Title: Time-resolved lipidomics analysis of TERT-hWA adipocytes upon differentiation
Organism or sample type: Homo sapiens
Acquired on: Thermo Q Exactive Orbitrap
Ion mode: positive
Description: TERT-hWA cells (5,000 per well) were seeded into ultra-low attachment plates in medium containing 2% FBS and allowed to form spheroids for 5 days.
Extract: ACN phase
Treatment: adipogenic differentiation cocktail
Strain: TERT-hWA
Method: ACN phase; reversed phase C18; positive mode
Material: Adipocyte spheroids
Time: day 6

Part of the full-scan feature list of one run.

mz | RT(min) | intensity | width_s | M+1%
285.2054 | 1.12 | 3.3e4 | 27 | -
314.2324 | 1.17 | 1.0e5 | 22 | -
456.7115 | 1.17 | 8.1e4 | 22 | -
322.2227 | 1.17 | 6.2e4 | 43 | -
286.2014 | 1.17 | 6.0e4 | 43 | -
303.1943 | 1.17 | 5.9e4 | 27 | -
354.2640 | 1.17 | 5.3e4 | 32 | -
454.7140 | 1.17 | 5.2e4 | 19 | -
458.7088 | 1.17 | 4.9e4 | 19 | -
516.6678 | 1.17 | 4.6e4 | 14 | -
408.7812 | 1.17 | 4.2e4 | 40 | -
382.2957 | 1.17 | 4.0e4 | 24 | -
338.2318 | 1.17 | 3.9e4 | 11 | -
275.2004 | 1.17 | 3.0e4 | 40 | -
338.7964 | 1.22 | 9.7e4 | 30 | -
340.2486 | 1.22 | 8.6e4 | 24 | -
342.2275 | 1.22 | 8.4e4 | 11 | -
334.2953 | 1.22 | 8.3e4 | 16 | -
398.7523 | 1.22 | 8.1e4 | 24 | -
329.2088 | 1.22 | 7.4e4 | 27 | -
269.1743 | 1.22 | 6.8e4 | 43 | -
406.7841 | 1.22 | 5.4e4 | 35 | -
364.2330 | 1.22 | 4.9e4 | 13 | -
307.2263 | 1.22 | 3.8e4 | 30 | -
326.2689 | 1.22 | 3.7e4 | 35 | -
308.2219 | 1.22 | 3.7e4 | 13 | -
400.7494 | 1.22 | 3.5e4 | 22 | -
376.2697 | 1.22 | 3.5e4 | 16 | -
280.8380 | 1.26 | 1.4e5 | 81 | -
435.1717 | 1.26 | 1.2e5 | 11 | -
476.2584 | 1.26 | 1.2e5 | 8 | -
340.7934 | 1.26 | 9.8e4 | 35 | -
352.2849 | 1.26 | 8.9e4 | 24 | -
332.2431 | 1.26 | 6.1e4 | 33 | -
396.7553 | 1.26 | 5.6e4 | 24 | -
283.2264 | 1.26 | 5.2e4 | 38 | -
295.2267 | 1.26 | 4.8e4 | 86 | -
254.2115 | 1.26 | 4.6e4 | 16 | -
261.1850 | 1.26 | 4.5e4 | 16 | -
440.2647 | 1.26 | 4.1e4 | 11 | -
271.2270 | 1.26 | 2.9e4 | 80 | -
276.2172 | 1.26 | 2.3e4 | 32 | -
285.1850 | 1.31 | 1.0e5 | 11 | -
294.2409 | 1.31 | 1.0e5 | 13 | -
307.1886 | 1.31 | 1.0e5 | 11 | -
365.2780 | 1.31 | 9.1e4 | 11 | -
447.2610 | 1.31 | 8.9e4 | 14 | -
257.0997 | 1.31 | 7.6e4 | 11 | -
348.8254 | 1.31 | 7.0e4 | 136 | -
270.2431 | 1.31 | 6.9e4 | 19 | -
330.2640 | 1.31 | 6.6e4 | 43 | -
254.2481 | 1.31 | 5.9e4 | 19 | -
257.2114 | 1.31 | 5.4e4 | 22 | -
271.1695 | 1.31 | 5.2e4 | 19 | -
370.2954 | 1.31 | 4.6e4 | 30 | -
344.2432 | 1.31 | 4.5e4 | 30 | -
317.3165 | 1.31 | 4.0e4 | 24 | -
360.2747 | 1.31 | 3.7e4 | 35 | -
466.7403 | 1.31 | 3.2e4 | 21 | -
358.2597 | 1.31 | 3.1e4 | 22 | -
263.2008 | 1.31 | 2.7e4 | 19 | -
299.2584 | 1.31 | 2.6e4 | 38 | -
253.1800 | 1.35 | 1.4e5 | 35 | -
325.1999 | 1.35 | 1.1e5 | 16 | -
306.2641 | 1.35 | 9.3e4 | 8 | -
370.2590 | 1.35 | 9.0e4 | 16 | -
282.8350 | 1.35 | 8.8e4 | 67 | -
350.2691 | 1.35 | 7.5e4 | 27 | -
328.2483 | 1.35 | 6.1e4 | 41 | -
305.2107 | 1.35 | 5.8e4 | 30 | -
374.2542 | 1.35 | 3.0e4 | 29 | -
271.2058 | 1.35 | 2.8e4 | 46 | -
521.3276 | 1.39 | 1.1e5 | 11 | -
565.3538 | 1.39 | 9.0e4 | 11 | -
356.2434 | 1.39 | 8.6e4 | 13 | -
368.2800 | 1.39 | 7.4e4 | 19 | -
323.2210 | 1.39 | 7.4e4 | 19 | -
345.2401 | 1.39 | 4.3e4 | 46 | -
358.2953 | 1.39 | 4.2e4 | 64 | -
346.2955 | 1.39 | 4.1e4 | 29 | -
328.2848 | 1.39 | 4.0e4 | 222 | -
330.0087 | 1.39 | 2.3e4 | 46 | -
337.2355 | 1.44 | 9.2e4 | 16 | -
287.2006 | 1.44 | 8.6e4 | 32 | -
376.3061 | 1.44 | 8.2e4 | 11 | -
289.2164 | 1.44 | 6.1e4 | 54 | -
280.2484 | 1.44 | 5.4e4 | 11 | -
332.2587 | 1.44 | 5.4e4 | 13 | -
253.1624 | 1.44 | 4.0e4 | 11 | -
367.2460 | 1.44 | 2.7e4 | 11 | -
284.8377 | 1.44 | 2.3e4 | 62 | -
326.2325 | 1.44 | 2.2e4 | 30 | -
480.7287 | 1.44 | 2.1e4 | 14 | -
293.2100 | 1.49 | 8.4e4 | 40 | -
316.2849 | 1.49 | 6.6e4 | 24 | -
477.3012 | 1.49 | 5.9e4 | 16 | -
266.2118 | 1.49 | 5.6e4 | 11 | -
310.2374 | 1.49 | 4.5e4 | 46 | -
350.8222 | 1.49 | 4.4e4 | 259 | -
366.3007 | 1.49 | 3.4e4 | 46 | -
422.7696 | 1.49 | 3.0e4 | 107 | -
389.2307 | 1.49 | 2.8e4 | 22 | -
390.3217 | 1.49 | 2.4e4 | 19 | -
277.1799 | 1.53 | 1.3e5 | 11 | -
384.2749 | 1.53 | 1.2e5 | 16 | -
364.2846 | 1.53 | 5.6e4 | 16 | -
271.1154 | 1.53 | 5.1e4 | 13 | -
604.7905 | 1.53 | 2.3e4 | 16 | -
352.2337 | 1.53 | 1.8e4 | 13 | -
339.2167 | 1.57 | 1.1e5 | 11 | -
382.2591 | 1.57 | 9.5e4 | 11 | -
271.1906 | 1.57 | 5.4e4 | 16 | -
327.1572 | 1.57 | 5.3e4 | 11 | -
291.1953 | 1.57 | 5.2e4 | 13 | -
337.2010 | 1.57 | 4.5e4 | 11 | -
255.1785 | 1.57 | 2.1e4 | 13 | -
388.2693 | 1.57 | 2.1e4 | 24 | -
307.1883 | 1.62 | 1.2e5 | 11 | -
310.2743 | 1.62 | 4.4e4 | 13 | -
349.2360 | 1.62 | 3.1e4 | 32 | -
357.1474 | 1.66 | 1.1e5 | 13 | -
294.2424 | 1.66 | 7.5e4 | 13 | -
251.2007 | 1.66 | 6.9e4 | 43 | -
330.1703 | 1.66 | 6.6e4 | 13 | -
415.1062 | 1.66 | 4.6e4 | 11 | -
368.3163 | 1.66 | 4.0e4 | 27 | -
261.2216 | 1.66 | 3.0e4 | 21 | -
339.2524 | 1.66 | 2.7e4 | 38 | -
396.3114 | 1.66 | 2.6e4 | 16 | -
277.1625 | 1.66 | 2.2e4 | 11 | -
284.8498 | 1.66 | 2.1e4 | 40 | -
372.2748 | 1.71 | 1.2e5 | 11 | -
369.3478 | 1.71 | 1.1e5 | 11 | -
288.2536 | 1.71 | 8.8e4 | 11 | -
412.3064 | 1.71 | 6.1e4 | 24 | -
425.1352 | 1.71 | 4.2e4 | 11 | -
290.2328 | 1.71 | 2.5e4 | 48 | -
296.2585 | 1.71 | 2.5e4 | 27 | -
343.2592 | 1.75 | 9.3e4 | 11 | -
529.3830 | 1.75 | 9.1e4 | 11 | -
314.3054 | 1.75 | 5.7e4 | 16 | -
660.4902 | 1.75 | 4.5e4 | 13 | -
286.2743 | 1.75 | 4.0e4 | 54 | -
256.3002 | 1.75 | 3.3e4 | 11 | -
362.2171 | 1.75 | 2.5e4 | 40 | -
507.3698 | 1.80 | 1.2e5 | 11 | -
489.3589 | 1.80 | 1.1e5 | 13 | -
620.4376 | 1.80 | 1.1e5 | 11 | -
298.2744 | 1.80 | 3.2e4 | 59 | -
273.2213 | 1.80 | 2.7e4 | 43 | -
285.2427 | 1.80 | 2.0e4 | 40 | -
504.3207 | 1.84 | 1.4e5 | 8 | -
576.4114 | 1.84 | 1.3e5 | 11 | -
324.2534 | 1.84 | 1.0e5 | 13 | -
572.4375 | 1.84 | 7.2e4 | 11 | -
306.2428 | 1.84 | 4.6e4 | 567 | -
542.3251 | 1.84 | 4.0e4 | 11 | -
334.2744 | 1.84 | 3.8e4 | 32 | -
291.2318 | 1.84 | 2.6e4 | 24 | -
682.8065 | 1.84 | 2.5e4 | 29 | -
420.8251 | 1.84 | 2.5e4 | 35 | -
300.8223 | 1.84 | 2.3e4 | 93 | -
296.8629 | 1.84 | 2.1e4 | 101 | -
285.1312 | 1.84 | 1.9e4 | 11 | -
432.2806 | 1.84 | 1.7e4 | 21 | -
284.8701 | 1.89 | 1.4e5 | 219 | -
368.2926 | 1.89 | 1.1e5 | 11 | -
864.6264 | 1.89 | 1.0e5 | 11 | -
352.2484 | 1.89 | 9.4e4 | 16 | -
265.1439 | 1.89 | 8.7e4 | 8 | -
310.2015 | 1.89 | 7.3e4 | 11 | -
528.4112 | 1.89 | 7.1e4 | 11 | -
500.2781 | 1.89 | 6.2e4 | 8 | -
364.8105 | 1.89 | 5.8e4 | 214 | -
399.1784 | 1.89 | 5.6e4 | 16 | -
366.2642 | 1.89 | 5.5e4 | 16 | -
362.8660 | 1.89 | 4.9e4 | 120 | -
338.2324 | 1.89 | 4.4e4 | 11 | -
294.8785 | 1.89 | 3.6e4 | 136 | -
746.5279 | 1.89 | 3.2e4 | 14 | -
486.7980 | 1.89 | 3.2e4 | 120 | -
488.7985 | 1.89 | 2.7e4 | 32 | -
280.8905 | 1.89 | 2.1e4 | 40 | -
283.8902 | 1.89 | 2.1e4 | 56 | -
306.1915 | 1.89 | 2.1e4 | 46 | -
488.3589 | 1.93 | 1.3e5 | 8 | -
281.1731 | 1.93 | 8.8e4 | 11 | -
484.3850 | 1.93 | 8.1e4 | 16 | -
278.8935 | 1.93 | 6.0e4 | 141 | -
276.2172 | 1.93 | 5.9e4 | 11 | -
346.8804 | 1.93 | 4.7e4 | 209 | -
424.3061 | 1.93 | 3.4e4 | 32 | -
310.8510 | 1.93 | 3.3e4 | 155 | -
374.3269 | 1.93 | 2.9e4 | 72 | -
382.8374 | 1.93 | 2.8e4 | 123 | -
490.7577 | 1.93 | 1.8e4 | 21 | -
272.1495 | 1.93 | 1.7e4 | 24 | -
446.8882 | 1.93 | 1.7e4 | 16 | -
260.1495 | 1.93 | 1.7e4 | 27 | -
318.2430 | 1.98 | 1.1e5 | 14 | -
